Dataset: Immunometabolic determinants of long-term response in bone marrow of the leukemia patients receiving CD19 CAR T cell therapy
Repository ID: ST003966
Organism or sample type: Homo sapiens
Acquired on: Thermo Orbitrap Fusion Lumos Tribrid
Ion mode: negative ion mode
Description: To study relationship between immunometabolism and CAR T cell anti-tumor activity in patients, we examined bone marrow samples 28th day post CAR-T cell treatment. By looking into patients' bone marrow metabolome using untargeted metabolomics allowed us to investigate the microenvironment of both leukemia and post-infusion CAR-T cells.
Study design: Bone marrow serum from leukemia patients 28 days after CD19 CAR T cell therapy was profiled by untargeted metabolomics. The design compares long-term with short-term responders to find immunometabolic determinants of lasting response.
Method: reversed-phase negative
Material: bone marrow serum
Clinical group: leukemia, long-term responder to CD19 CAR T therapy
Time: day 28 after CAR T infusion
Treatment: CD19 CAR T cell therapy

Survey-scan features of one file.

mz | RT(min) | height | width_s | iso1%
328.9861 | 8.96 | 4.3e5 | 36 | -
367.0395 | 8.96 | 3.3e5 | 45 | -
609.3648 | 8.96 | 3.1e5 | 5 | -
363.0450 | 8.96 | 1.9e5 | 13 | -
557.0259 | 8.96 | 1.8e5 | 4 | -
374.9892 | 8.97 | 1.2e6 | 37 | -
429.1956 | 8.97 | 6.6e5 | 5 | -
298.9762 | 8.97 | 4.4e5 | 8 | -
281.0220 | 8.97 | 2.5e5 | 42 | -
575.0360 | 8.97 | 2.2e5 | 9 | -
436.9871 | 8.97 | 2.1e5 | 10 | -
325.0098 | 8.98 | 1.2e6 | 23 | -
379.0199 | 8.98 | 6.7e5 | 61 | -
514.2845 | 8.98 | 4.9e5 | 5 | -
251.0116 | 8.98 | 3.8e5 | 43 | -
381.0353 | 8.99 | 4.4e5 | 56 | -
301.0285 | 8.99 | 2.7e5 | 33 | -
573.0199 | 8.99 | 1.9e5 | 4 | -
356.0232 | 9.00 | 2.3e5 | 11 | -
357.0163 | 9.01 | 8.7e5 | 35 | -
223.1340 | 9.02 | 1.1e6 | 2 | -
320.9796 | 9.02 | 1.9e5 | 3 | -
611.3806 | 9.03 | 1.2e6 | 3 | 43
298.9944 | 9.03 | 9.7e5 | 9 | -
383.0511 | 9.03 | 3.4e5 | 35 | -
524.3360 | 9.03 | 8.7e5 | 21 | -
369.0354 | 9.03 | 7.9e5 | 52 | -
321.1475 | 9.03 | 7.9e5 | 5 | -
366.9832 | 9.03 | 3.8e5 | 34 | -
295.0199 | 9.03 | 3.0e5 | 60 | -
553.0325 | 9.03 | 2.4e5 | 12 | -
309.1710 | 9.04 | 1.2e6 | 3 | -
204.9893 | 9.04 | 9.2e5 | 35 | -
268.9853 | 9.04 | 6.6e5 | 48 | -
232.9843 | 9.05 | 9.0e5 | 6 | -
312.9920 | 9.05 | 6.9e5 | 43 | -
213.1495 | 9.05 | 4.2e5 | 5 | -
344.9791 | 9.05 | 3.2e5 | 4 | -
371.0322 | 9.05 | 2.8e5 | 22 | -
283.1913 | 9.05 | 2.7e5 | 7 | -
480.9929 | 9.05 | 2.3e5 | 5 | -
508.3404 | 9.05 | 2.2e5 | 8 | -
425.0428 | 9.05 | 2.2e5 | 9 | -
399.0262 | 9.06 | 7.0e5 | 55 | -
361.0294 | 9.06 | 3.4e5 | 39 | -
464.3150 | 9.06 | 3.4e5 | 16 | -
491.0539 | 9.06 | 2.5e5 | 33 | -
378.9835 | 9.06 | 2.2e5 | 9 | -
317.0039 | 9.07 | 9.6e5 | 55 | -
359.0139 | 9.07 | 6.9e5 | 51 | -
231.0052 | 9.07 | 6.1e5 | 49 | -
331.0212 | 9.07 | 4.1e5 | 125 | -
285.2070 | 9.07 | 3.7e5 | 4 | -
270.9814 | 9.07 | 3.3e5 | 43 | -
325.0291 | 9.07 | 2.9e5 | 53 | -
208.9843 | 9.07 | 2.7e5 | 15 | -
525.3394 | 9.07 | 2.5e5 | 12 | -
337.0099 | 9.08 | 1.0e6 | 39 | -
350.9888 | 9.08 | 8.8e5 | 38 | -
353.0042 | 9.09 | 1.0e6 | 62 | -
478.1985 | 9.09 | 9.5e5 | 2 | -
367.0197 | 9.09 | 6.9e5 | 61 | -
431.0525 | 9.09 | 2.7e5 | 21 | -
569.3647 | 9.09 | 2.7e5 | 41 | -
343.0005 | 9.10 | 1.2e6 | 27 | -
439.0396 | 9.10 | 5.0e5 | 52 | -
330.9824 | 9.10 | 4.0e5 | 38 | -
322.9943 | 9.11 | 1.2e6 | 35 | -
236.9958 | 9.11 | 7.4e5 | 63 | -
391.0203 | 9.11 | 5.5e5 | 52 | -
429.1957 | 9.11 | 4.2e5 | 5 | -
327.0261 | 9.11 | 3.4e5 | 56 | -
359.0327 | 9.11 | 3.4e5 | 43 | -
564.3308 | 9.11 | 3.3e5 | 42 | -
178.2939 | 9.11 | 3.1e5 | 5 | -
370.9947 | 9.12 | 1.0e6 | 37 | -
433.2366 | 9.12 | 3.3e5 | 21 | -
413.0423 | 9.13 | 4.1e5 | 37 | -
351.0260 | 9.13 | 3.6e5 | 42 | -
447.0462 | 9.13 | 2.4e5 | 4 | -
592.3626 | 9.14 | 5.4e5 | 17 | -
383.0316 | 9.14 | 4.2e5 | 46 | -
583.0231 | 9.15 | 2.6e5 | 19 | -
447.3121 | 9.17 | 5.9e5 | 4 | -
364.9853 | 9.17 | 4.7e5 | 55 | -
263.0118 | 9.17 | 4.2e5 | 86 | -
375.0070 | 9.18 | 1.1e6 | 32 | -
397.0109 | 9.18 | 9.7e5 | 55 | -
325.1845 | 9.18 | 6.7e5 | 94 | -
389.0228 | 9.18 | 5.5e5 | 51 | -
523.0601 | 9.18 | 2.5e5 | 7 | -
475.0592 | 9.18 | 2.3e5 | 5 | -
529.0508 | 9.18 | 2.2e5 | 5 | -
321.1474 | 9.19 | 8.9e5 | 5 | -
473.2763 | 9.19 | 4.1e5 | 3 | -
336.9731 | 9.19 | 2.6e5 | 5 | -
437.0429 | 9.19 | 2.2e5 | 3 | -
397.1691 | 9.20 | 5.0e5 | 6 | -
320.9791 | 9.20 | 2.3e5 | 8 | -
584.3573 | 9.21 | 8.7e5 | 3 | -
